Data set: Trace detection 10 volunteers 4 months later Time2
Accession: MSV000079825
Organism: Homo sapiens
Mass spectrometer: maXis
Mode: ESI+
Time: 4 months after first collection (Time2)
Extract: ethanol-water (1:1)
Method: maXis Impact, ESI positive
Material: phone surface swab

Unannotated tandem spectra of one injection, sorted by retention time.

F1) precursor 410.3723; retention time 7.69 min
#mass,int
376.317,1.00
410.371,0.70
139.114,0.33
111.082,0.31
173.133,0.30
216.930,0.29
408.282,0.29
350.341,0.27
224.207,0.27
95.089,0.26
367.386,0.26
107.068,0.25
194.195,0.25
303.306,0.25
386.206,0.24
227.180,0.24
391.165,0.23
302.243,0.23
265.239,0.22
280.262,0.22
316.259,0.22
338.340,0.21

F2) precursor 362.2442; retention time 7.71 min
#mass,int
362.242,1.00
90.976,0.28
226.952,0.27
202.978,0.14
256.034,0.14
340.192,0.13
229.010,0.13
227.053,0.12
296.212,0.09
358.786,0.08
232.805,0.07
358.710,0.06
360.227,0.04

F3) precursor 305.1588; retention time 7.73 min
#mass,int
305.158,1.00
285.248,0.15
292.078,0.15
260.252,0.14
288.143,0.14
303.247,0.14
303.150,0.12
208.809,0.11
275.085,0.10
239.201,0.10
302.326,0.05

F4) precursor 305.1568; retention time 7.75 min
#mass,int
305.159,1.00
272.158,0.10
284.194,0.08
289.150,0.07
239.891,0.07
165.986,0.06
119.083,0.06
193.159,0.04

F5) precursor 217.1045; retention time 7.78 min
#mass,int
217.105,1.00
142.976,0.09
160.114,0.04

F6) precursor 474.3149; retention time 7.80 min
#mass,int
474.317,1.00
471.305,0.06
471.370,0.06
351.693,0.05
133.092,0.05
136.077,0.05
405.296,0.05
313.279,0.05
175.143,0.04
397.263,0.04
472.429,0.04
132.963,0.04
199.087,0.04
270.958,0.04
457.304,0.04
186.089,0.04
279.240,0.04
207.168,0.04
417.153,0.04
365.109,0.04
397.334,0.04
184.885,0.03

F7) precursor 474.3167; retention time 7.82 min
#mass,int
474.317,1.00
472.359,0.08
133.087,0.08
471.371,0.05
471.984,0.05
243.141,0.05
80.056,0.04
86.114,0.04
203.182,0.04
89.062,0.04
275.158,0.03
307.117,0.03
301.199,0.03
200.958,0.03
325.208,0.03
143.109,0.03
271.155,0.03
240.264,0.03
431.182,0.03
433.350,0.03
169.199,0.03
365.151,0.03

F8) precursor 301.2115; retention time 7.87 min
#mass,int
301.211,1.00
258.256,0.25
257.251,0.24
150.133,0.17
276.268,0.13
188.174,0.13
238.884,0.13
259.261,0.12
216.204,0.12
125.130,0.11
90.060,0.11
257.958,0.11
240.239,0.10
277.268,0.10

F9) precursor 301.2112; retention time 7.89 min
#mass,int
301.213,1.00
139.147,0.30
239.241,0.25
261.116,0.23
276.258,0.22
241.246,0.21
282.278,0.17
299.168,0.15
240.242,0.10
259.264,0.08

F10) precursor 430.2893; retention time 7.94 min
#mass,int
430.289,1.00
226.951,0.27
158.961,0.17
325.327,0.12
143.085,0.12
311.306,0.11
428.333,0.10
428.373,0.10
271.208,0.08
383.330,0.08
336.320,0.08
145.097,0.08
171.022,0.06
223.133,0.06
371.173,0.05
269.209,0.05
294.936,0.04
423.895,0.04
211.991,0.03

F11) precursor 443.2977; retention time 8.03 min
#mass,int
443.297,1.00
177.116,0.04
441.320,0.03
89.058,0.02
432.815,0.02
178.136,0.02
90.973,0.02
383.348,0.02
427.437,0.02
314.274,0.02
360.673,0.02
425.198,0.02
160.996,0.02
440.781,0.02
83.083,0.02
123.041,0.02
423.333,0.02
147.117,0.02
318.194,0.02
409.340,0.02
227.137,0.02
367.279,0.02

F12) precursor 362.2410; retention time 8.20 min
#mass,int
362.241,1.00
158.963,0.33
226.946,0.22
280.222,0.11
149.019,0.11
90.977,0.11
99.116,0.11
360.363,0.11
243.095,0.09
85.061,0.09
199.115,0.08
294.939,0.08
315.870,0.06
356.862,0.06
342.295,0.04

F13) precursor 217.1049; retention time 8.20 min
#mass,int
217.105,1.00
175.114,0.17
80.945,0.11
170.964,0.11
211.067,0.10

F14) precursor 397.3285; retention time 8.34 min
#mass,int
397.330,1.00
255.220,0.11
395.280,0.10
352.346,0.09
113.130,0.09
368.142,0.08
84.094,0.08
226.954,0.08
381.143,0.08
111.084,0.08
296.294,0.08
331.186,0.07
331.226,0.07
155.090,0.07
181.996,0.07
243.949,0.07
308.252,0.07
350.373,0.06
395.357,0.05
330.083,0.05
395.156,0.05
353.367,0.04

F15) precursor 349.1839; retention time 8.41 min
#mass,int
349.184,1.00
145.963,0.17
324.731,0.14
307.277,0.11
163.155,0.10
266.248,0.10
170.158,0.09
305.257,0.09
309.195,0.09
347.217,0.09
290.135,0.08
302.281,0.08
319.089,0.06
322.136,0.05
347.651,0.03
179.179,0.02

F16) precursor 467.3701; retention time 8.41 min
#mass,int
467.370,1.00
465.365,0.14
202.802,0.12
424.324,0.12
258.963,0.11
287.167,0.11
220.140,0.10
235.173,0.10
151.144,0.09
272.211,0.09
330.914,0.09
398.894,0.09
465.231,0.09
119.089,0.09
325.028,0.09
177.126,0.08
137.132,0.08
350.324,0.06
356.869,0.06
375.282,0.06
423.140,0.06
432.352,0.06

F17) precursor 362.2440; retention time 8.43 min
#mass,int
362.239,1.00
226.952,0.42
90.977,0.18
158.970,0.11
360.321,0.10
343.312,0.08
250.256,0.07
158.952,0.07
226.984,0.06
195.055,0.06
277.142,0.04
240.057,0.03

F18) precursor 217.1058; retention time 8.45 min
#mass,int
217.104,1.00
123.866,0.06

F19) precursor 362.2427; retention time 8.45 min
#mass,int
362.241,1.00
226.951,0.13
355.818,0.08
184.977,0.08
158.966,0.08
227.957,0.07
270.703,0.06
90.977,0.06
294.942,0.04
344.227,0.04
360.325,0.03
359.163,0.02

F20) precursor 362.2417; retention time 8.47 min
#mass,int
362.242,1.00
226.953,0.19
360.320,0.12
229.121,0.08
158.961,0.08
294.939,0.08
90.976,0.07
286.281,0.06
150.131,0.06
346.243,0.06
263.156,0.06
360.371,0.05
183.098,0.05
320.866,0.05
272.753,0.04
360.711,0.03

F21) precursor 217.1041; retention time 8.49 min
#mass,int
217.104,1.00
181.872,0.14
158.957,0.13
82.946,0.10
90.973,0.10
199.025,0.03

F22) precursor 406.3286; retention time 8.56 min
#mass,int
406.327,1.00
360.321,0.26
320.328,0.10
404.215,0.10
361.328,0.09
370.222,0.09
209.080,0.08
302.150,0.08
133.984,0.08
365.128,0.08
327.283,0.07
363.347,0.04

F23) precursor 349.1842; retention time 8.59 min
#mass,int
349.186,1.00
123.117,0.09
109.102,0.06
304.264,0.06
309.199,0.06
266.252,0.06
322.333,0.05
346.980,0.05
347.225,0.04
289.245,0.04
279.193,0.02
198.184,0.01

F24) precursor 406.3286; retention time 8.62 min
#mass,int
406.331,1.00
278.160,0.18
359.231,0.14
363.180,0.14
360.330,0.13
200.863,0.11
361.354,0.11
339.275,0.10
360.303,0.10
361.316,0.09
269.163,0.09
364.288,0.08
231.871,0.08
348.316,0.06
359.793,0.05

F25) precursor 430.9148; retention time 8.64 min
#mass,int
226.953,1.00
90.977,0.89
158.966,0.75
218.926,0.31
146.173,0.24
294.936,0.23
205.071,0.21
390.286,0.21
311.314,0.19
252.877,0.18
371.155,0.17
412.347,0.16
227.958,0.16
428.279,0.15
410.333,0.15
388.342,0.14
429.302,0.14
362.923,0.13
429.334,0.13
389.299,0.12
227.747,0.12
311.286,0.11

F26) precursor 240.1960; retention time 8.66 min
#mass,int
240.195,1.00
181.159,0.30
90.973,0.22
194.096,0.20
95.087,0.19
129.985,0.19
108.084,0.16
97.860,0.05
221.768,0.02

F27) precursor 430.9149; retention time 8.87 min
#mass,int
226.950,1.00
158.966,0.43
90.977,0.33
227.951,0.29
228.955,0.18
226.981,0.17
429.316,0.16
223.752,0.16
136.116,0.15
365.139,0.15
412.362,0.14
244.017,0.13
293.174,0.13
362.928,0.13
265.087,0.13
311.302,0.13
429.370,0.13
389.290,0.11
362.232,0.09
361.944,0.05
295.335,0.04

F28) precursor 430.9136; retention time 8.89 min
#mass,int
226.950,1.00
158.964,0.36
90.974,0.25
294.928,0.21
362.927,0.15
91.001,0.15
227.962,0.14
296.870,0.13
206.138,0.13
226.831,0.13
265.097,0.13
161.022,0.12
428.305,0.11
160.964,0.10
200.150,0.10
429.307,0.10
211.027,0.10
393.294,0.10
428.356,0.10
311.285,0.09
429.267,0.09
428.224,0.09

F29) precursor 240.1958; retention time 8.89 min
#mass,int
240.195,1.00
154.122,0.16
181.162,0.12
90.973,0.12
213.093,0.09
163.148,0.07

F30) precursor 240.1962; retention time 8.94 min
#mass,int
240.194,1.00
125.097,0.32
90.979,0.28
181.158,0.27
97.106,0.16
182.172,0.15
112.076,0.13
107.085,0.12
158.970,0.12
152.108,0.12
154.998,0.07
105.074,0.05

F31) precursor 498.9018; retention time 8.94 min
#mass,int
226.955,1.00
362.921,0.46
158.963,0.35
430.912,0.35
294.940,0.33
429.301,0.32
497.391,0.32
90.977,0.29
351.201,0.29
364.930,0.29
466.817,0.27
297.007,0.22
475.311,0.22
496.818,0.22
184.215,0.22
147.077,0.21
475.997,0.21
135.002,0.21
228.962,0.20
497.240,0.20
324.072,0.20
320.864,0.19

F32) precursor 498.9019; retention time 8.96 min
#mass,int
226.951,1.00
90.975,0.45
158.963,0.21
242.946,0.16
474.656,0.14
497.373,0.14
363.935,0.14
415.269,0.14
362.922,0.13
150.143,0.12
289.201,0.12
433.326,0.12
150.126,0.12
298.803,0.11
294.983,0.10
421.370,0.10
167.034,0.10
252.885,0.10
364.923,0.10
434.889,0.09
497.305,0.09
225.132,0.08

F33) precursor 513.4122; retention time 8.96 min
#mass,int
513.415,1.00
511.402,0.34
142.936,0.20
107.966,0.12
441.341,0.12
489.652,0.11
175.960,0.11
511.317,0.10
510.583,0.10
160.961,0.10
213.111,0.10
511.288,0.10
243.940,0.09
144.934,0.08
443.288,0.08
511.131,0.08
381.302,0.07
249.130,0.07
144.994,0.07
226.948,0.07
510.376,0.07
270.965,0.07

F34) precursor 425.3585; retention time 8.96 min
#mass,int
425.359,1.00
131.081,0.08
110.104,0.05
378.854,0.05
133.089,0.05
410.376,0.05
423.440,0.05
355.180,0.05
218.920,0.05
177.171,0.05
226.954,0.04
206.896,0.03
423.215,0.03

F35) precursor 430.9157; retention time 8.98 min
#mass,int
429.370,1.00
226.953,0.33
158.965,0.21
90.976,0.13
362.930,0.13
111.115,0.12
393.349,0.08
244.177,0.08
175.109,0.08
235.244,0.08
131.086,0.08
177.137,0.07
199.138,0.07
147.117,0.07
411.349,0.07
123.117,0.07
227.954,0.07
299.213,0.07
151.144,0.07
411.413,0.07
107.085,0.07
135.119,0.07

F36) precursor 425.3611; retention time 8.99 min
#mass,int
425.359,1.00
310.839,0.11
261.074,0.10
238.865,0.10
423.100,0.10
218.946,0.10
403.187,0.10
135.078,0.09
242.834,0.09
274.221,0.09
308.957,0.08
218.920,0.07
279.027,0.06
170.959,0.06
423.800,0.06
423.313,0.05
423.369,0.05
233.051,0.05
281.142,0.01

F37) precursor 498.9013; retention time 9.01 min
#mass,int
226.953,1.00
362.931,0.45
158.963,0.42
90.975,0.32
497.399,0.22
227.962,0.21
430.949,0.18
182.127,0.17
235.788,0.17
321.194,0.16
430.307,0.15
466.806,0.15
294.945,0.15
264.265,0.14
233.976,0.13
329.201,0.13
373.308,0.13
430.919,0.13
497.337,0.12
496.915,0.11
252.885,0.09
293.229,0.09

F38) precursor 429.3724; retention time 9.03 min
#mass,int
429.376,1.00
226.953,0.42
158.964,0.17
427.301,0.14
90.976,0.11
135.117,0.10
362.920,0.10
336.273,0.08
177.126,0.08
294.938,0.08
213.172,0.08
362.225,0.08
393.351,0.08
161.098,0.07
163.107,0.07
221.235,0.07
171.121,0.07
111.111,0.07
165.132,0.07
399.444,0.07
383.361,0.07
332.307,0.07

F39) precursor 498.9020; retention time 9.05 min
#mass,int
226.951,1.00
158.963,0.37
90.974,0.20
441.309,0.17
362.930,0.16
496.809,0.15
497.323,0.15
497.275,0.13
412.363,0.12
321.194,0.12
497.386,0.12
416.284,0.11
159.968,0.11
430.896,0.11
257.208,0.10
294.941,0.10
478.379,0.10
483.385,0.10
496.312,0.10
455.302,0.09
216.916,0.09
227.960,0.09

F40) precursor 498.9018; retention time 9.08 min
#mass,int
226.954,1.00
158.967,0.37
497.376,0.31
184.896,0.27
90.976,0.25
362.923,0.24
230.044,0.23
255.258,0.22
366.899,0.20
373.281,0.19
451.374,0.19
461.365,0.19
477.822,0.19
159.971,0.17
228.959,0.17
299.912,0.17
216.928,0.16
430.919,0.16
91.984,0.15
107.966,0.15
294.941,0.15
465.366,0.14

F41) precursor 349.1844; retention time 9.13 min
#mass,int
349.185,1.00
304.262,0.02
347.181,0.02
150.124,0.01
320.252,0.01
297.683,0.01
254.254,0.01
193.082,0.01
165.147,0.01
179.172,0.01
321.317,0.01
339.166,0.01
163.145,0.01
304.816,0.01
278.247,0.01
303.300,0.01
291.127,0.01
226.952,0.01
347.214,0.01
324.276,0.01
230.204,0.01
90.977,0.01

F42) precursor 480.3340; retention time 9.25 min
#mass,int
480.334,1.00
441.296,0.14
107.968,0.11
299.044,0.07
376.317,0.06
242.844,0.06
129.985,0.05
477.360,0.05
477.326,0.05
478.391,0.04
405.416,0.04
413.956,0.04
435.761,0.04
318.113,0.04
381.380,0.04
442.300,0.03

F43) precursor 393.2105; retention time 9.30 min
#mass,int
393.211,1.00
226.978,0.15
350.287,0.14
226.959,0.11
322.254,0.11
265.965,0.11
329.331,0.11
366.338,0.09
119.089,0.08
286.914,0.08
350.030,0.05

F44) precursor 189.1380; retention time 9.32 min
#mass,int
189.139,1.00
149.122,0.14
174.990,0.12
134.099,0.11
147.077,0.06

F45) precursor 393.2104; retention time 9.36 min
#mass,int
393.208,1.00
255.938,0.16
123.937,0.16
90.978,0.15
391.193,0.14
265.965,0.12
287.278,0.12
287.906,0.12
357.136,0.11
261.171,0.10
82.005,0.10
388.717,0.09
158.967,0.09
314.294,0.07
257.785,0.02
339.139,0.02

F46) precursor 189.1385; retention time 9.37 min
#mass,int
189.137,1.00
149.123,0.14
147.936,0.13
186.868,0.12
149.154,0.04

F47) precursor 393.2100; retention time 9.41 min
#mass,int
393.206,1.00
90.973,0.39
80.947,0.16
293.171,0.16
265.979,0.16
215.059,0.15
391.233,0.14
350.317,0.13
377.198,0.11
158.960,0.11
226.964,0.11
216.919,0.10
348.286,0.09
167.027,0.09
321.283,0.09
371.292,0.09
391.331,0.08
353.266,0.06
391.186,0.04
326.182,0.03

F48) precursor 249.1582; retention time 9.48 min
#mass,int
249.157,1.00
235.143,0.34

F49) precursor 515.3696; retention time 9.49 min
#mass,int
515.375,1.00
107.966,0.17
182.902,0.16
320.189,0.15
242.924,0.14
287.159,0.14
235.122,0.13
380.828,0.13
226.963,0.13
378.896,0.13
123.046,0.12
177.020,0.12
129.983,0.11
447.905,0.11
226.968,0.11
243.944,0.11
379.912,0.11
446.882,0.11
497.429,0.11
233.112,0.10
158.960,0.09
451.213,0.09

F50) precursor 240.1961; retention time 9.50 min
#mass,int
240.195,1.00
181.159,0.21
152.100,0.12
90.974,0.11
133.082,0.09
222.185,0.09
198.128,0.08
125.150,0.06
228.044,0.04

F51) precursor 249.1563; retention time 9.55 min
#mass,int
249.159,1.00
235.125,0.27

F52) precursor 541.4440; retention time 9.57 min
#mass,int
541.445,1.00
539.431,0.35
336.939,0.32
521.679,0.30
147.118,0.30
539.322,0.28
477.409,0.26
200.951,0.25
129.981,0.25
360.325,0.23
371.239,0.23
511.401,0.23
504.822,0.22
406.331,0.22
433.227,0.21
226.956,0.20
264.268,0.20
539.276,0.19
90.979,0.19
329.238,0.19
404.918,0.19
472.422,0.18

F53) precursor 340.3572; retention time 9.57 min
#mass,int
340.357,1.00
216.922,0.10
324.194,0.09
338.354,0.09
110.105,0.09
301.075,0.08
338.133,0.08
151.142,0.08
212.217,0.07
206.193,0.07
300.202,0.06
322.251,0.05

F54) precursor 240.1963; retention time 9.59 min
#mass,int
240.194,1.00
125.098,0.11
181.160,0.09
199.982,0.09
222.177,0.09
111.082,0.08
152.108,0.06
158.961,0.06

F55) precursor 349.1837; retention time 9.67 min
#mass,int
349.185,1.00
164.141,0.06
252.235,0.06
265.983,0.06
196.203,0.05
161.133,0.04
305.714,0.04
234.123,0.03
333.313,0.03
321.324,0.03
307.257,0.03
347.215,0.03
97.096,0.02
222.195,0.01
159.986,0.01
245.875,0.01

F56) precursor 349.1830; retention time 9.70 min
#mass,int
349.182,1.00
196.236,0.06
347.232,0.06
347.161,0.05
214.965,0.05
306.283,0.05
321.329,0.05
223.213,0.04
139.111,0.04
302.308,0.04
333.308,0.04
107.114,0.03
347.198,0.03
346.105,0.03
312.244,0.02
346.846,0.01
219.801,0.01

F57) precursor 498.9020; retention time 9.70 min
#mass,int
226.952,1.00
158.965,0.37
362.925,0.28
90.976,0.18
294.943,0.18
430.911,0.16
227.957,0.10
299.288,0.10
145.958,0.10
266.086,0.10
159.965,0.09
265.956,0.09
364.056,0.09
429.852,0.09
155.137,0.09
496.830,0.09
217.112,0.08
144.091,0.08
483.392,0.08
497.198,0.08
363.331,0.07
228.954,0.07

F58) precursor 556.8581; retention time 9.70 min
#mass,int
226.951,1.00
531.698,0.68
158.960,0.65
216.926,0.61
430.913,0.52
422.881,0.46
554.375,0.43
245.222,0.40
282.893,0.40
532.359,0.38
409.372,0.37
208.890,0.37
430.265,0.37
150.126,0.35
418.372,0.33
476.794,0.33
553.431,0.32
542.439,0.32
352.898,0.30
354.879,0.29
553.382,0.28
554.572,0.28

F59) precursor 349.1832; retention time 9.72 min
#mass,int
349.184,1.00
321.320,0.07
158.970,0.06
111.117,0.04
221.190,0.04
281.145,0.04
325.395,0.04
303.302,0.04
175.140,0.03
224.195,0.03
161.135,0.03
330.954,0.03
240.233,0.03
292.245,0.03
345.354,0.02
121.102,0.02
259.854,0.01

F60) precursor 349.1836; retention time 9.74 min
#mass,int
349.184,1.00
128.145,0.05
103.992,0.05
140.104,0.05
222.073,0.04
111.923,0.04
282.964,0.04
228.044,0.04
289.161,0.04
321.308,0.04
279.164,0.03
170.146,0.03
163.145,0.03
338.063,0.03
97.104,0.03
321.180,0.03
347.169,0.03
347.195,0.03

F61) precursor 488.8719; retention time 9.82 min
#mass,int
226.952,1.00
216.922,0.92
158.967,0.69
265.977,0.42
210.190,0.42
200.948,0.40
294.937,0.39
362.940,0.39
162.937,0.35
412.917,0.34
150.122,0.34
295.942,0.33
487.275,0.33
352.897,0.32
354.895,0.29
90.973,0.28
217.935,0.28
487.323,0.28
356.867,0.27
218.915,0.26
420.889,0.26
224.939,0.25

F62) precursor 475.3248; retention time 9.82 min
#mass,int
475.331,1.00
406.329,0.27
438.084,0.19
213.065,0.12
249.156,0.11
359.878,0.10
406.360,0.10
362.935,0.10
447.128,0.09
472.351,0.09
407.351,0.09
201.954,0.09
360.329,0.08
226.949,0.08
473.352,0.08
433.336,0.08
274.888,0.06
371.155,0.06
471.955,0.05
463.151,0.04
340.091,0.03
401.935,0.02

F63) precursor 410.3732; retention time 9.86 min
#mass,int
410.373,1.00
376.319,0.48
377.327,0.26
394.337,0.17
338.345,0.15
97.102,0.14
121.103,0.14
128.111,0.14
321.786,0.13
376.401,0.13
100.078,0.12
238.211,0.12
278.242,0.12
351.366,0.12
180.172,0.12
226.954,0.12
150.126,0.11
349.336,0.11
216.926,0.11
331.305,0.11
95.084,0.11
322.311,0.10
